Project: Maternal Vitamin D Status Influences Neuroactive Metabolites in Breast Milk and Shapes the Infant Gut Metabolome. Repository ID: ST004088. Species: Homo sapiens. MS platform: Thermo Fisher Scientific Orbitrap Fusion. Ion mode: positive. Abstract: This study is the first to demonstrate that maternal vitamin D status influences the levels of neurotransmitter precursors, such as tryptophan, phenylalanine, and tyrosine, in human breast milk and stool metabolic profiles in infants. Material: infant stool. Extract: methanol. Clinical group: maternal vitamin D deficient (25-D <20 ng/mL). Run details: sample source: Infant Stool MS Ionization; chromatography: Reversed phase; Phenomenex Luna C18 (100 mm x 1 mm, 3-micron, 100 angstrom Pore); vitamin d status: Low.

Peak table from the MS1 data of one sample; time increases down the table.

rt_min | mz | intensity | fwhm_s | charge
0.07 | 371.301 | 6.7e4 | 11 | -
0.28 | 371.301 | 6.8e4 | 6 | 1
0.36 | 371.329 | 6.1e4 | 9 | -
0.42 | 129.055 | 1.3e5 | 19 | -
0.49 | 371.330 | 6.5e4 | 7 | -
0.54 | 371.329 | 5.9e4 | 20 | -
0.64 | 129.055 | 1.2e5 | 4 | -
0.64 | 371.301 | 6.6e4 | 8 | -
0.69 | 371.332 | 4.6e4 | 4 | -
0.77 | 371.301 | 6.6e4 | 17 | -
1.05 | 371.301 | 5.3e4 | 5 | -
1.08 | 161.970 | 4.4e4 | 10 | -
1.08 | 143.959 | 3.0e4 | 8 | -
1.08 | 371.336 | 2.9e4 | 9 | -
1.09 | 139.988 | 8.5e4 | 9 | -
1.09 | 116.972 | 6.0e4 | 9 | -
1.09 | 141.983 | 3.6e4 | 9 | -
1.19 | 371.301 | 6.4e4 | 10 | 1
1.27 | 124.041 | 9.0e4 | 3 | -
1.31 | 195.025 | 4.0e4 | 15 | -
1.31 | 371.329 | 4.6e4 | 5 | -
1.34 | 272.942 | 3.9e4 | 16 | -
1.34 | 244.004 | 3.8e4 | 3 | -
1.34 | 255.939 | 1.0e5 | 13 | -
1.36 | 228.614 | 8.3e4 | 15 | -
1.36 | 271.916 | 3.6e4 | 14 | -
1.36 | 201.974 | 9.7e4 | 11 | -
1.36 | 142.097 | 6.7e4 | 16 | -
1.36 | 101.028 | 4.2e4 | 13 | -
1.36 | 411.924 | 2.8e4 | 9 | -
1.37 | 103.123 | 9.4e4 | 14 | -
1.37 | 130.023 | 8.6e4 | 12 | -
1.37 | 116.002 | 6.7e4 | 14 | -
1.37 | 168.016 | 4.9e4 | 14 | -
1.37 | 382.928 | 4.4e4 | 11 | -
1.37 | 424.956 | 4.4e4 | 10 | -
1.37 | 131.020 | 3.4e4 | 13 | -
1.37 | 311.972 | 3.4e4 | 13 | -
1.38 | 219.984 | 1.8e5 | 12 | -
1.38 | 267.013 | 1.6e5 | 11 | -
1.38 | 106.004 | 1.2e5 | 15 | -
1.38 | 169.046 | 9.9e4 | 13 | -
1.38 | 115.011 | 6.2e4 | 13 | -
1.38 | 225.648 | 6.2e4 | 10 | -
1.38 | 210.061 | 5.1e4 | 12 | -
1.38 | 312.920 | 4.8e4 | 13 | -
1.38 | 338.164 | 4.5e4 | 8 | -
1.38 | 410.923 | 4.3e4 | 11 | -
1.38 | 147.031 | 4.2e4 | 13 | -
1.38 | 371.301 | 4.1e4 | 11 | -
1.38 | 440.293 | 4.1e4 | 13 | -
1.38 | 182.110 | 3.6e4 | 13 | -
1.38 | 398.412 | 3.3e4 | 8 | -
1.38 | 232.923 | 3.1e4 | 11 | -
1.38 | 142.035 | 2.8e4 | 12 | -
1.39 | 337.969 | 9.4e4 | 12 | 1
1.39 | 129.979 | 8.7e4 | 12 | -
1.39 | 138.027 | 3.8e4 | 12 | -
1.40 | 322.186 | 1.1e5 | 13 | -
1.40 | 139.018 | 9.9e4 | 12 | -
1.40 | 246.161 | 7.7e4 | 12 | 2
1.40 | 161.030 | 5.2e4 | 14 | -
1.40 | 214.005 | 3.5e4 | 11 | -
1.40 | 200.637 | 2.7e4 | 13 | -
1.41 | 120.981 | 1.8e5 | 13 | -
1.41 | 130.965 | 1.6e5 | 11 | -
1.41 | 240.967 | 1.5e5 | 12 | 1
1.41 | 107.001 | 1.5e5 | 13 | -
1.41 | 174.025 | 1.5e5 | 14 | 1
1.41 | 439.290 | 1.3e5 | 13 | -
1.41 | 157.015 | 1.2e5 | 13 | -
1.41 | 198.940 | 1.2e5 | 11 | -
1.41 | 238.173 | 1.1e5 | 13 | 2
1.41 | 133.999 | 1.1e5 | 12 | -
1.41 | 114.988 | 1.1e5 | 12 | -
1.41 | 425.952 | 5.6e4 | 10 | -
1.41 | 299.025 | 5.6e4 | 8 | -
1.41 | 288.956 | 5.2e4 | 9 | -
1.41 | 187.600 | 4.9e4 | 20 | -
1.41 | 148.027 | 4.9e4 | 15 | -
1.41 | 259.975 | 4.9e4 | 12 | -
1.41 | 182.962 | 3.7e4 | 11 | -
1.41 | 288.547 | 3.6e4 | 8 | -
1.41 | 269.994 | 3.5e4 | 9 | -
1.41 | 119.036 | 3.5e4 | 12 | -
1.41 | 345.958 | 3.3e4 | 7 | 2
1.42 | 202.971 | 1.1e5 | 12 | -
1.42 | 196.605 | 6.9e4 | 14 | -
1.42 | 113.090 | 6.0e4 | 15 | -
1.42 | 400.938 | 4.5e4 | 9 | -
1.42 | 314.953 | 4.4e4 | 12 | -
1.42 | 310.975 | 3.8e4 | 9 | -
1.42 | 147.990 | 2.9e4 | 13 | -
1.42 | 192.124 | 2.9e4 | 14 | -
1.42 | 311.549 | 2.8e4 | 9 | -
1.43 | 146.165 | 1.6e5 | 16 | -
1.43 | 353.947 | 1.5e5 | 13 | -
1.43 | 286.958 | 1.1e5 | 12 | -
1.43 | 423.954 | 8.0e4 | 10 | -
1.43 | 369.924 | 7.8e4 | 11 | -
